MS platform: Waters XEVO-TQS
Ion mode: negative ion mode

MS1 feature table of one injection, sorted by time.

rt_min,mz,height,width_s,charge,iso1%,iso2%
3.06,194.965,1.4e6,20,-,-,-
3.06,172.809,1.1e6,27,-,-,-
3.06,339.485,1.1e6,12,-,-,-
3.06,190.867,1.0e6,14,-,-,-
3.09,228.199,2.4e6,35,-,-,-
3.09,135.987,1.7e6,20,-,-,-
3.09,213.215,1.3e6,14,-,-,-
3.09,61.058,1.1e6,39,-,-,-
3.13,94.617,1.7e6,33,-,-,-
3.13,282.755,1.4e6,47,-,-,-
3.13,61.186,1.3e6,18,-,-,-
3.13,219.170,7.1e5,14,-,-,-
3.16,283.523,1.5e6,55,-,-,-
3.16,215.969,8.7e5,14,-,-,-
3.19,283.331,1.9e6,55,-,-,-
3.19,60.994,1.8e6,27,-,-,-
3.19,338.909,1.5e6,24,-,-,-
3.19,296.777,1.2e6,14,-,-,-
3.19,135.795,8.5e5,14,-,-,-
3.19,338.781,7.3e5,33,-,-,-
3.26,312.721,1.0e6,12,-,-,-
3.26,227.431,9.7e5,14,-,-,-
3.26,823.171,8.4e5,10,-,-,-
3.30,95.065,2.0e6,20,-,-,-
3.30,94.553,1.7e6,47,-,-,-
3.30,127.149,1.4e6,16,-,-,-
3.30,311.440,9.6e5,18,-,-,-
3.30,324.630,8.0e5,10,-,-,-
3.33,135.923,1.3e6,18,-,-,-
3.33,136.115,1.2e6,45,-,-,-
3.33,96.858,9.9e5,27,-,-,-
3.33,296.841,8.5e5,55,-,-,-
3.36,283.587,1.6e6,24,-,-,-
3.36,310.928,1.4e6,59,-,-,-
3.36,325.847,1.4e6,14,-,-,-
3.36,148.090,1.1e6,29,-,-,-
3.36,162.947,1.1e6,22,-,-,-
3.36,194.837,7.8e5,14,-,-,-
3.36,162.883,7.1e5,12,-,-,-
3.40,146.361,1.2e6,22,-,-,-
3.40,147.962,1.0e6,41,-,-,-
3.43,96.986,1.3e6,33,-,-,-
3.43,127.085,1.2e6,16,-,-,-
3.43,296.970,1.1e6,22,-,-,-
3.43,339.293,1.1e6,47,-,-,-
3.47,310.736,1.6e6,43,-,-,-
3.47,173.001,1.0e6,24,-,-,-
3.47,338.717,9.5e5,29,-,-,-
3.47,212.767,8.3e5,14,-,-,-
3.47,807.295,8.0e5,27,-,-,-
3.50,126.829,1.6e6,41,-,-,-
3.50,590.845,6.9e5,12,-,-,-
3.57,255.029,3.2e6,22,-,-,-
3.57,136.179,1.4e6,39,-,-,-
3.57,173.065,1.1e6,33,-,-,-
3.60,62.339,1.9e6,41,-,-,-
3.60,126.957,1.5e6,33,-,-,-
3.60,148.154,1.3e6,22,-,-,-
3.60,574.520,1.2e6,12,-,-,-
3.60,126.701,1.1e6,18,-,-,-
3.60,233.066,7.9e5,20,-,-,-
3.64,146.425,2.2e6,88,-,-,-
3.64,95.193,1.9e6,14,-,-,-
3.64,311.312,1.6e6,100,-,-,-
3.64,297.034,1.3e6,41,-,-,-
3.64,227.431,9.5e5,16,-,-,-
3.67,255.221,2.3e6,29,-,-,-
3.70,94.873,2.6e6,57,-,-,-
3.70,255.093,2.4e6,10,-,-,-
3.70,94.489,1.9e6,27,-,-,-
3.70,95.257,1.6e6,69,-,-,-
3.70,135.603,1.2e6,16,-,-,-
3.70,194.901,7.6e5,18,-,-,-
3.74,136.051,1.0e6,16,-,-,-
3.74,190.931,8.2e5,20,-,-,-
3.77,94.745,2.1e6,18,-,-,-
3.77,219.106,1.1e6,18,-,-,-
3.77,136.115,1.1e6,12,-,-,-
3.77,60.674,8.7e5,8,-,-,-
3.81,94.937,2.5e6,20,-,-,-
3.84,96.794,1.6e6,20,-,-,-
3.84,190.739,1.5e6,14,-,-,-
3.84,311.376,1.5e6,33,-,-,-
3.84,60.546,1.5e6,33,-,-,-
3.87,255.541,1.6e6,49,-,-,-
3.87,218.850,1.6e6,16,-,-,-
3.87,843.657,1.2e6,12,-,-,-
3.87,296.970,9.2e5,18,-,-,-
3.91,218.786,1.8e6,20,-,-,-
3.91,254.709,1.5e6,12,-,-,-
3.91,173.193,1.3e6,12,-,-,-
3.91,338.973,1.2e6,29,-,-,-
3.94,227.943,3.8e6,27,-,-,-
3.94,227.687,3.1e6,20,-,-,-
3.94,135.795,1.2e6,35,-,-,-
3.94,215.456,1.1e6,18,-,-,-
3.94,126.573,8.5e5,20,-,-,-
4.01,218.978,1.8e6,16,-,-,-
4.01,339.165,1.1e6,24,-,-,-
4.04,194.837,2.0e6,14,-,-,-
